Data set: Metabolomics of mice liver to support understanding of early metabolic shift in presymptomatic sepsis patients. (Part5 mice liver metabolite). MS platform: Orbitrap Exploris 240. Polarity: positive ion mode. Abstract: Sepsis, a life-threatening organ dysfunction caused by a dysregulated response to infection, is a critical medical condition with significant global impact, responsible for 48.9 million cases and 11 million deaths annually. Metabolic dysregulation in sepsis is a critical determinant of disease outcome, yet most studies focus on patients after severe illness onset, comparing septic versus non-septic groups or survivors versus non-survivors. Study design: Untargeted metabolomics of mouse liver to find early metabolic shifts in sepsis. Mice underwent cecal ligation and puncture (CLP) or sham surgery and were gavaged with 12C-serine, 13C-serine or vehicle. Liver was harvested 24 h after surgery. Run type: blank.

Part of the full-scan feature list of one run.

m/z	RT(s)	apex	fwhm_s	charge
103.050	398	5.6e4	94	-
394.754	398	4.3e4	3	-
152.969	398	4.0e4	72	-
115.039	398	2.6e4	8	-
232.154	398	2.5e4	6	-
119.070	398	2.1e4	9	-
334.223	399	3.4e5	3	1
262.165	399	2.8e5	3	-
212.118	399	2.5e5	3	-
284.147	399	6.6e4	3	-
230.139	399	3.0e4	26	-
144.110	399	2.3e4	5	-
160.133	400	1.6e5	3	-
350.254	400	1.2e5	3	-
201.196	400	1.2e5	3	-
142.123	400	1.1e5	3	-
253.068	400	6.4e4	23	-
181.116	400	3.6e4	13	-
162.055	400	3.3e4	6	-
296.899	400	3.2e4	39	-
534.312	400	3.1e5	3	1
198.160	400	2.5e5	3	-
189.112	400	5.8e4	6	-
376.820	400	3.0e4	22	-
416.249	401	2.5e5	3	-
199.126	401	1.9e5	22	-
253.116	401	1.5e5	4	-
186.112	401	1.3e5	4	-
483.647	401	1.2e5	8	3
213.160	401	8.9e4	76	-
231.134	401	6.2e4	4	-
724.966	401	5.8e4	4	2
290.160	401	3.6e4	3	-
140.107	401	3.4e4	5	-
134.060	401	3.2e4	3	-
70.048	401	3.0e4	123	-
271.227	401	2.7e4	33	-
130.032	401	2.5e4	11	-
280.139	402	4.9e4	13	-
185.081	402	4.6e4	32	-
